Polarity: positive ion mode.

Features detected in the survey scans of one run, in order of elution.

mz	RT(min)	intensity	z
159.961	12.71	7.1e0	-
142.991	12.72	1.5e1	-
140.954	12.72	1.1e1	-
452.399	12.72	1.0e1	-
110.518	12.72	6.1e0	-
241.892	12.73	3.0e1	-
137.967	12.74	1.8e1	-
115.967	12.74	3.5e1	-
113.018	12.74	2.8e1	-
158.967	12.75	4.2e1	-
111.985	12.75	1.8e1	-
130.967	12.75	1.1e1	-
146.977	12.75	8.1e0	-
144.991	12.76	1.4e1	-
102.509	12.76	6.1e0	-
128.955	12.77	2.0e1	-
201.014	12.77	9.1e0	-
142.994	12.78	1.4e1	-
182.968	12.79	3.2e1	-
165.991	12.79	1.7e1	-
137.972	12.79	1.3e1	-
380.356	12.80	6.7e0	-
231.953	12.81	7.1e0	-
468.406	12.82	1.4e1	-
182.200	12.83	9.1e0	-
145.959	12.84	2.1e1	-
429.323	12.85	3.0e1	-
144.995	12.85	7.1e0	-
108.960	12.85	6.1e0	-
302.901	12.85	6.1e0	-
101.007	12.85	1.0e1	-
158.966	12.86	4.3e1	-
140.998	12.86	3.5e1	-
125.969	12.87	8.6e0	-
350.336	12.88	6.1e0	-
113.018	12.89	3.1e1	-
102.094	12.89	8.1e0	-
385.292	12.90	2.6e1	-
201.010	12.90	8.1e0	-
153.956	12.90	7.1e0	-
117.965	12.90	1.4e1	-
363.319	12.91	2.1e1	-
137.966	12.91	2.0e1	-
169.990	12.92	1.0e1	-
256.917	12.93	1.2e1	-
394.357	12.93	9.1e0	-
509.286	12.94	8.1e0	-
141.982	12.95	2.6e1	-
101.509	12.96	1.3e1	-
335.284	12.96	8.1e0	-
182.973	12.96	3.4e1	-
385.304	12.97	1.9e1	-
165.988	12.98	1.6e1	-
149.026	12.98	6.1e0	-
337.277	12.99	4.1e1	-
117.963	12.99	1.6e1	-
110.521	12.99	8.1e0	-
184.989	13.00	4.9e1	-
364.340	13.00	1.3e1	-
185.989	13.00	1.0e1	-
156.996	13.00	8.3e0	-
241.891	13.01	2.8e1	-
142.997	13.01	1.6e1	-
145.955	13.02	2.0e1	-
101.512	13.02	1.2e1	-
228.233	13.02	9.1e0	-
165.986	13.03	1.8e1	-
158.965	13.04	4.0e1	-
509.297	13.04	1.7e1	-
284.915	13.04	1.1e1	-
114.019	13.04	9.1e0	-
143.963	13.05	4.8e1	-
182.967	13.05	3.3e1	-
243.888	13.06	4.3e1	-
340.362	13.06	1.1e1	-
140.962	13.07	1.7e1	-
101.072	13.07	1.4e1	-
100.963	13.07	9.7e0	-
182.974	13.08	4.2e1	-
145.955	13.08	2.2e1	-
286.912	13.08	9.1e0	-
113.017	13.09	3.0e1	-
186.977	13.10	3.7e1	-
158.005	13.10	1.1e1	-
124.967	13.11	1.2e1	-
140.999	13.12	3.6e1	-
573.423	13.12	7.1e0	-
184.986	13.12	5.4e1	1
429.319	13.12	1.0e1	-
241.893	13.13	2.6e1	-
101.014	13.13	1.0e1	-
100.012	13.15	2.0e1	-
102.512	13.15	7.1e0	-
114.977	13.15	6.1e0	-
112.518	13.16	2.8e1	-
101.069	13.17	1.5e1	-
144.988	13.17	1.7e1	-
114.017	13.18	1.3e1	-
117.962	13.19	1.6e1	-
575.411	13.19	1.0e1	-
165.991	13.20	1.9e1	-
186.984	13.21	3.2e1	-
188.983	13.22	7.1e0	-
102.507	13.22	6.1e0	-
243.892	13.23	4.2e1	-
313.905	13.23	8.1e0	-
364.337	13.23	7.6e0	-
112.964	13.24	8.1e0	-
109.979	13.25	7.1e0	-
241.891	13.27	2.7e1	-
128.955	13.29	1.6e1	-
101.971	13.29	9.4e0	-
159.963	13.29	8.2e0	-
241.884	13.30	2.7e1	-
112.522	13.31	3.2e1	-
165.991	13.31	2.0e1	-
112.952	13.31	7.1e0	-
243.887	13.32	3.6e1	-
113.018	13.32	3.4e1	-
125.968	13.32	1.2e1	-
140.996	13.33	3.6e1	-
158.968	13.33	3.3e1	-
145.962	13.33	2.7e1	-
156.994	13.33	1.6e1	-
100.963	13.33	1.3e1	-
115.970	13.34	3.3e1	-
154.974	13.34	1.9e1	-
385.304	13.34	6.1e0	-
184.991	13.35	5.0e1	-
100.013	13.35	2.2e1	-
130.967	13.35	1.0e1	-
114.013	13.36	9.3e0	-
142.990	13.37	2.3e1	-
140.960	13.37	1.3e1	-
113.965	13.38	2.8e1	-
284.908	13.38	1.4e1	-
482.398	13.38	1.1e1	-
101.509	13.39	1.3e1	-
115.967	13.39	3.4e1	-
182.967	13.40	3.1e1	-
165.988	13.41	2.4e1	-
145.959	13.41	2.1e1	-
102.087	13.41	8.7e0	-
156.996	13.42	1.2e1	-
130.964	13.42	7.1e0	-
256.917	13.43	1.1e1	-
113.968	13.44	3.2e1	-
195.990	13.44	6.1e0	-
438.387	13.45	9.6e0	-
429.331	13.45	7.1e0	-
109.523	13.45	7.1e0	-
145.963	13.45	2.4e1	-
101.069	13.45	1.4e1	-
141.963	13.46	4.5e1	-
158.964	13.46	2.6e1	-
421.352	13.46	9.1e0	-
241.895	13.47	2.4e1	-
114.018	13.47	9.5e0	-
380.336	13.47	7.1e0	-
408.365	13.48	8.1e0	-
141.958	13.49	3.6e1	-
137.966	13.50	1.4e1	-
101.009	13.51	1.2e1	-
140.998	13.52	3.8e1	-
182.965	13.52	3.5e1	-
245.882	13.53	1.7e1	-
244.892	13.54	8.1e0	-
443.339	13.55	1.7e1	-
141.963	13.56	5.0e1	-
243.889	13.56	4.5e1	-
145.957	13.56	2.6e1	-
223.995	13.56	2.5e1	-
274.875	13.56	6.1e0	-
102.129	13.57	6.1e0	-
465.266	13.59	2.3e1	-
539.187	13.59	1.6e1	-
113.520	13.59	7.1e0	-
270.099	13.60	1.1e1	-
156.991	13.60	1.1e1	-
658.537	13.60	9.1e0	-
313.910	13.61	1.2e1	-
183.966	13.61	8.1e0	-
112.519	13.62	4.7e1	-
337.270	13.62	1.3e1	-
541.191	13.62	1.1e1	-
100.963	13.63	1.1e1	-
100.014	13.64	2.2e1	-
443.337	13.65	1.5e1	-
114.017	13.65	1.1e1	-
539.193	13.66	2.1e1	-
101.013	13.66	9.7e0	-
483.275	13.67	1.8e1	-
509.289	13.67	9.1e0	-
614.505	13.67	9.1e0	-
113.966	13.67	2.7e1	-
161.976	13.67	7.1e0	-
101.071	13.68	2.3e1	-
337.275	13.68	8.1e0	-
101.967	13.69	9.1e0	-
178.990	13.69	8.1e0	-
